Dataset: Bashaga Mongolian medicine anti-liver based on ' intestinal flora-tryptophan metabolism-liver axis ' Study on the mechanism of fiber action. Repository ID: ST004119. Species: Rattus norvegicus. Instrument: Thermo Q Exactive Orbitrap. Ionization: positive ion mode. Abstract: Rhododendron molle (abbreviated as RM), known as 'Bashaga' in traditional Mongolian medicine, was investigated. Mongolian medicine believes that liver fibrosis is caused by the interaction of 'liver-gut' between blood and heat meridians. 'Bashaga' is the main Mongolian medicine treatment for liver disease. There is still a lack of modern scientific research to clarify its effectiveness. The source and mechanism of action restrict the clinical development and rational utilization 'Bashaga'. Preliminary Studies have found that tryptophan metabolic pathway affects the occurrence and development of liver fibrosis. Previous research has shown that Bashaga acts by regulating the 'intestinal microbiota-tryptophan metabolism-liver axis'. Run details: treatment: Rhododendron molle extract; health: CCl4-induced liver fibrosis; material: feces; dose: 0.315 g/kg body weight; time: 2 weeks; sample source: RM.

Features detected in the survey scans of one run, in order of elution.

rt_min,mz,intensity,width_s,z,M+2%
11.23,443.3882,2.0e6,11,1,-
11.23,460.4147,1.8e6,11,1,-
11.23,462.3102,1.6e6,9,-,-
11.23,809.5553,1.5e6,9,-,-
11.23,431.3519,1.5e6,26,1,-
11.23,200.2277,1.5e6,71,-,-
11.23,439.3203,1.4e6,9,-,-
11.23,415.3568,1.2e6,9,-,-
11.23,440.3266,9.7e5,13,-,-
11.23,132.0353,5.3e5,54,-,-
11.23,407.3671,5.2e5,17,-,-
11.23,588.4470,4.7e5,17,1,-
11.23,587.3832,3.2e5,99,-,-
11.23,479.2363,2.2e5,21,-,-
11.23,173.0855,1.9e5,24,-,-
11.26,584.4216,5.1e5,24,1,-
11.26,363.1825,4.2e5,6,-,-
11.26,544.4200,3.6e5,15,-,-
11.30,463.3872,2.3e6,9,1,-
11.30,441.4048,1.8e6,6,1,-
11.30,765.5295,1.5e6,9,1,-
11.30,383.3308,9.1e5,22,1,-
11.30,307.2630,9.1e5,19,-,-
11.30,130.1540,7.5e5,34,-,-
11.30,248.1492,2.8e5,60,-,-
11.30,549.3758,1.9e5,13,-,-
11.34,401.3413,1.5e6,11,1,-
11.34,688.5504,4.7e5,11,-,-
11.34,365.3223,4.6e5,17,-,-
11.34,324.2013,3.8e5,62,-,-
11.34,384.2377,2.0e5,19,-,-
11.37,677.4789,1.6e6,9,-,-
11.37,281.2474,1.5e6,9,-,-
11.37,457.3650,1.1e6,9,-,-
11.37,369.3513,1.1e6,7,-,-
11.37,263.2369,1.0e6,11,-,-
11.37,395.3305,7.9e5,19,-,-
11.37,296.2948,6.6e5,13,-,-
11.37,330.2998,6.1e5,9,-,-
11.37,385.3469,3.7e5,11,-,-
11.37,557.4440,3.0e5,19,-,-
11.37,570.4210,2.6e5,13,-,-
11.41,370.3313,2.6e6,11,-,-
11.41,382.3312,1.0e6,13,-,-
11.41,339.3450,4.9e5,15,-,-
11.41,599.4634,4.2e5,11,-,-
11.41,559.4716,3.4e5,9,-,-
11.41,385.2558,2.1e5,17,-,-
11.44,441.3726,2.4e6,17,1,-
11.44,423.3618,2.1e6,9,-,-
11.44,589.4262,1.7e6,11,1,-
11.44,476.4097,1.5e6,9,-,-
11.44,379.3356,5.5e5,13,1,-
11.44,112.5200,4.9e5,26,-,-
11.44,597.4082,4.2e5,9,-,-
11.44,314.2512,2.9e5,11,-,-
11.44,393.3150,2.9e5,13,-,-
11.44,475.3413,2.8e5,24,-,-
11.44,504.4411,2.4e5,13,-,-
11.44,429.3184,2.1e5,17,-,-
11.44,158.1540,2.1e5,52,-,-
11.44,514.3219,1.9e5,24,-,-
11.48,426.3122,8.7e5,6,-,-
11.48,545.4017,8.0e5,9,-,-
11.48,527.3593,6.1e5,9,-,-
11.48,427.3193,4.6e5,17,-,-
11.48,630.4214,4.3e5,17,-,-
11.48,381.3512,3.3e5,17,-,-
11.48,537.5352,3.1e5,24,-,-
11.48,409.3093,2.7e5,9,-,-
11.48,443.8071,2.2e5,15,-,-
11.52,445.3309,2.3e6,9,-,-
11.52,496.4205,2.1e6,9,1,-
11.52,371.1010,2.0e6,6,-,-
11.52,554.1756,1.3e6,6,-,-
11.52,661.4066,1.2e6,13,1,-
11.52,429.3362,9.3e5,15,-,-
11.52,553.3825,6.3e5,6,-,-
11.52,485.3237,3.6e5,17,-,-
11.52,461.3254,3.5e5,30,-,-
11.52,301.2523,3.5e5,11,-,-
11.55,217.1951,2.6e6,9,1,-
11.55,189.1638,2.2e6,9,-,-
11.55,177.1638,1.5e6,11,-,-
11.55,203.1794,1.5e6,11,-,-
11.55,193.1587,1.4e6,9,-,-
11.55,452.3944,1.3e6,9,-,-
11.55,175.1482,1.1e6,11,-,-
11.55,457.3497,1.0e6,11,-,-
11.55,191.1793,9.7e5,9,-,-
11.55,369.2972,8.4e5,9,-,-
11.55,413.3241,8.0e5,11,-,-
11.55,347.3153,7.3e5,6,-,-
11.55,315.2682,7.0e5,9,-,-
11.55,645.4687,7.0e5,17,1,-
11.55,408.3682,6.9e5,9,-,-
11.55,201.1636,6.8e5,6,-,-
11.55,257.2262,6.7e5,13,-,-
11.55,559.5171,6.4e5,19,1,-
11.55,219.1741,5.9e5,15,-,-
